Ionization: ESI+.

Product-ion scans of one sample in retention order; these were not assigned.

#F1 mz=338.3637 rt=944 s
strong (>30%): 95.0896 98.0712 99.0820 101.0605 111.1140 113.0328 142.1225 150.0718 151.0862 151.0974 156.1442 161.0932 165.0635 165.1658 168.9807 171.1446 177.0892 177.1650 181.1168 191.1999 193.0098 193.0204 229.1996 237.2343 238.1642 251.2402 253.2216 254.2165 255.0739 268.2639 281.9537 292.0598 301.2269 303.3028 305.2334 321.3254

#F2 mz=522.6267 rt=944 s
strong (>30%): 213.0723 270.3159 298.3443 298.3535 299.3548 495.8404 495.8468
medium (5-30%): 140.0652 159.0634 177.0596 177.1544 195.0611 237.0928 242.9292 264.1579 270.2787 283.1608 288.8716 296.3291 302.1708 319.7978 319.8207 333.8176 373.2816 399.8102 400.7885 439.8452 453.3139 479.2455 494.8516 496.8353 496.8524 509.8548 520.2505 520.3668 521.0373

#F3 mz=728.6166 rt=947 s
strong (>30%): 276.2700 548.5027 710.5580 711.5635
medium (5-30%): 96.0810 259.2431 272.2598 276.2993 277.2736 294.2842 530.4958 532.5012 549.5114 712.5516 712.5746
weak (<5%): 368.3201 710.6603

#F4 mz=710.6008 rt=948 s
strong (>30%): 107.9667 233.1916 276.2730 283.2679 530.4871 697.5062
medium (5-30%): 79.0607 97.1004 107.0880 117.0935 147.1160 150.1337 154.1251 184.0728 184.9191 214.0850 219.2110 276.2456 277.2770 302.1416 308.7256 345.1684 359.9069 375.3062 380.3230 385.1777 413.2454 429.8142 453.8356 495.8361 518.4879 563.4327 570.7856 573.3889 650.5983 710.6041

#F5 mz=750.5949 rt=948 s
strong (>30%): 750.6033
medium (5-30%): 81.0701 85.1095 87.0438 115.0764 118.9762 136.0614 199.0775 203.0498 206.0602 206.1525 221.1440 227.9568 250.1859 272.1796 284.6927 289.9655 291.2102 329.2365 371.7707 387.7989 429.1195 433.2423 496.3272 552.3613 570.4832 588.5091 612.3701 644.4496 670.4503 676.5524 728.6152

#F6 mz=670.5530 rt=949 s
strong (>30%): 283.2643
medium (5-30%): 184.0719 220.1662 282.2816 283.2918 284.2683 653.4784
weak (<5%): 95.0866 283.3100 503.7896

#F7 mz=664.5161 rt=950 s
strong (>30%): 87.0445 87.0538 101.0697 101.0943 115.0771 117.0941 119.0864 155.1836 175.1390 203.1228 229.1394 233.1741 284.7046 284.7171 291.2298 294.2169 303.2344 324.3329 342.7439 343.7507 347.1536 467.8577 491.3434 493.3667 497.5248 569.3784 607.3974
medium (5-30%): 261.7054 309.7135 313.7379 358.2824 395.2320 481.2029 500.2362 540.3673 608.3976

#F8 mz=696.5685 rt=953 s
strong (>30%): 309.2808
medium (5-30%): 310.2840 679.5080

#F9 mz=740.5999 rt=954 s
strong (>30%): 309.2824
medium (5-30%): 99.0838 175.1384 177.1110 310.2828 310.2973 441.3535 599.5093 600.5029 723.5361
weak (<5%): 87.0438 117.0919 309.2459

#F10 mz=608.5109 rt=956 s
strong (>30%): 309.2809 355.0729
medium (5-30%): 167.0576 239.0964 285.0112 299.0650 309.3152 310.2827 356.0695 418.9965 591.4501

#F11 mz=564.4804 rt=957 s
strong (>30%): 309.2811
medium (5-30%): 310.2848 547.4238

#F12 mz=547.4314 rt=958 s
strong (>30%): 193.0139 305.1403 323.1492
medium (5-30%): 113.1327 194.0153 211.0237 298.3575 305.1866 306.1443 306.1592 319.2271 323.1703 324.1527 347.1736
weak (<5%): 193.0485 234.0399 234.0722 276.2673 346.1675 346.1852 529.3676 547.4237

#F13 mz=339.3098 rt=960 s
strong (>30%): 337.1583 339.3122
medium (5-30%): 85.0685 89.0750 94.9926 100.0734 101.0728 109.1013 117.0206 121.1012 136.9628 141.0707 149.1300 163.1516 169.1061 182.1237 193.0162 211.1142 215.1458 254.8809 279.1589 291.1031 295.3050 296.9092 303.1403 303.1989 305.1934 307.1649 321.3212 337.1217 337.2651 337.3972

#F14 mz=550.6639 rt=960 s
strong (>30%): 193.0112 298.3502 305.1404 306.1370 307.1478 324.1571
medium (5-30%): 95.0866 155.0349 194.0182 211.0271 228.8591 257.2497 296.3407 299.3436 299.3562 305.1869 313.0605 323.1500 325.1523 335.1655 337.2820 347.1622 355.2263 366.2014 370.2021 371.1259 385.0868 386.1843 399.1033 416.1384 523.8734 548.6189

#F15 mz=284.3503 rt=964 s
strong (>30%): 79.0866 83.0503 89.0620 94.9941 97.0748 136.0792 169.0723 177.1646 182.9385 183.0296 183.0939 193.9638 194.1130 194.1685 198.0788 200.9611 202.0824 206.0800 216.1012 223.1107 229.9094 239.0841 240.1125 240.1481 249.1845 252.0976 267.9759 271.1855 279.9063 282.1414
medium (5-30%): 266.9694 267.1896

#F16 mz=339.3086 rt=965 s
strong (>30%): 98.9906 107.0880 109.0630 139.1157 158.9612 172.1435 184.1726 187.1491 195.0802 195.0975 209.0862 227.0495 233.2500 237.0246 237.1142 252.2021 274.1101 286.9081 305.1640 306.1328 337.1218
medium (5-30%): 136.1185

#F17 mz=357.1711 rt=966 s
strong (>30%): 103.0757 163.1320 167.0461 174.0750 188.0339 191.1026 197.1341 209.9925 239.0274 249.1890 265.1492 288.9550 293.0234 314.0743 327.0544 332.8295 343.9978 344.1966 355.1340 355.3042
medium (5-30%): 100.0642 139.0615 140.0707 190.9164 201.1022 206.0647 213.0627 226.1899 253.9116 279.0311 284.3442 310.3767 311.2511 325.8013 330.8969 355.2609

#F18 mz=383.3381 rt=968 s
strong (>30%): 127.0380 127.1485 140.0671 141.0726 157.0926 169.0962 201.8867 215.9910 219.0592 241.2121 296.3003 318.2006 323.3330 338.3472 339.3516 381.1595 381.2342 381.2930
medium (5-30%): 117.0919 140.9780 144.9590 183.1995 215.0381 303.3056 327.2646 343.1381 345.0804 354.1135 381.1953 381.2701

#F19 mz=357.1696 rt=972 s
strong (>30%): 81.0715 94.0683 101.0959 132.9898 135.1167 141.0707 162.9034 163.0753 167.0461 171.0146 184.1726 200.1027 212.1610 218.8848 221.9485 223.0422 227.1256 247.1749 250.1884 286.0894 301.1447 305.2175 312.0186 326.1385 327.0376 328.0599 329.0880 332.9161 339.3741 341.0695 341.0909 341.3568 355.1427 355.1744 355.2868

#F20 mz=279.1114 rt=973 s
strong (>30%): 149.0259 219.0589
medium (5-30%): 91.0580 95.0060 107.0865 111.0382 121.0276 122.0329 129.0700 133.0198 143.0596 153.0751 154.0789 157.1272 167.0330 171.0345 173.0519 179.1569 179.9014 181.0490 183.0442 190.8763 196.9966 201.0393 201.0511 201.0914 202.0536 220.0565 220.0755 223.1017 226.8858 243.0773 247.2070 263.0744 269.9769 277.2670

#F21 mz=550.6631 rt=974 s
strong (>30%): 298.3464
medium (5-30%): 132.9863 133.0851 139.9167 140.0715 166.1293 175.1375 193.0145 196.2132 203.1251 211.0248 225.2056 229.1372 238.1643 243.1489 249.0710 273.2592 276.2771 277.2695 296.3307 298.2984 299.3489 305.1346 306.1379 313.0930 323.1652 325.1555 335.1698 339.2858 341.8293 345.0890 368.3208 395.0587 498.4639 515.3453 537.7516

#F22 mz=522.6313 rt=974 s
strong (>30%): 270.3217 298.3397 298.3536 322.8186 357.1492 399.7897 495.8329 522.6381
medium (5-30%): 80.9489 92.0467 161.9825 163.1223 177.0526 177.1443 184.0770 186.0513 190.9080 197.1406 236.8667 257.1638 288.8094 292.8437 294.1067 298.0658 301.7853 311.2484 319.8029 327.1899 327.2259 338.1598 385.2289 398.0828 415.2271 418.0080 431.8862 463.3475

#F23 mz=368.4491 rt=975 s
strong (>30%): 101.0605 118.0945 121.0643 123.1167 134.0387 148.0291 151.1483 172.0511 180.1869 199.1186 203.1066 227.1302 233.1495 255.0056 267.1646 278.1241 280.7983 307.0630 309.1293 327.0598 327.0736 349.3506 366.3890
medium (5-30%): 86.8797 181.9151 219.7917 232.9696 327.9269 342.8007 351.2903 354.1625

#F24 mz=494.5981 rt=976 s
strong (>30%): 270.3133
medium (5-30%): 98.9845 107.0722 130.1715 143.0889 158.9593 160.9418 191.0751 197.0933 215.1773 231.0552 242.2849 243.9014 261.8864 266.1947 283.1735 283.2058 283.2689 320.8056 322.8216 382.1374 399.8049 400.7905 421.2599 435.8081 444.1857 458.1377 479.1300

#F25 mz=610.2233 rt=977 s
strong (>30%): 239.0952 285.0095 299.0640 355.0719
medium (5-30%): 95.0925 117.0897 167.0551 167.0747 220.0233 225.0413 264.1555 286.0111 287.0121 290.1429 299.0807 299.0902 300.0616 301.0602 303.0089 313.2799 339.2941 344.9752 355.1148 355.2011 356.0622 357.0593 357.0734 359.0316 385.1823 415.0451 418.9988 577.1290 592.4484 592.4559 594.8545 610.2261

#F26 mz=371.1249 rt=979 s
strong (>30%): 133.0852 190.0714 226.0449 227.1300 227.1335 268.9767 285.0094 287.9177 300.2130 324.3510 329.1709 355.0735 368.3989 368.4247 368.4547 369.3027 369.3898 369.4114
medium (5-30%): 107.0500 136.0043 145.1453 161.9318 229.1696 259.2769 263.0222 263.0868 276.2686 281.0523 301.1235 312.7898 324.3275 327.1207 355.1946 356.0693 369.1044 369.4251

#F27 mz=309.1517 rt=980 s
strong (>30%): 97.0281 97.0658 121.9653 140.0689 142.9387 147.1179 149.0441 151.0956 167.9991 171.1007 190.0186 210.1323 235.1124 247.1781 248.9502 261.2303 278.2083 289.1971 290.1116 292.2050 292.2641 307.1167 307.1864
medium (5-30%): 70.8816 153.8592 157.8284 165.8256 226.9619 241.0790 247.8091 271.1478

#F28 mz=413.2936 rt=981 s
strong (>30%): 91.0528 125.1301 137.0793 138.0952 151.1257 190.8953 269.2028 276.9586 302.1604 302.1763 322.1230 343.2515 357.0493 357.1526 358.1348 411.3539
medium (5-30%): 103.0757 121.1029 137.9356 147.9789 153.0514 166.0445 223.0125 287.1234 288.2659 291.1999 308.0671 319.3431 336.3578 343.1183 355.2870 372.1606 373.8192 375.1463 394.3471 398.1775

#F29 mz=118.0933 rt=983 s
strong (>30%): 86.0960
medium (5-30%): 70.7721 71.5676 77.4776 100.4597 108.1552 111.2077 112.3244

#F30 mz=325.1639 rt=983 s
strong (>30%): 91.0770 121.9653 142.9405 171.1087 177.1280 195.0184 279.0925 306.1543 323.2918
medium (5-30%): 83.0503 98.9845 139.9059 142.9589 157.1022 160.1000 170.0371 180.0390 192.8419 249.0879 261.8592 261.9161 267.1046 273.1934 279.1641 279.9576 283.0628 284.2462 288.1620 288.3387 291.9919 301.7906 305.8972 309.0405 323.1817 323.2422 325.1634
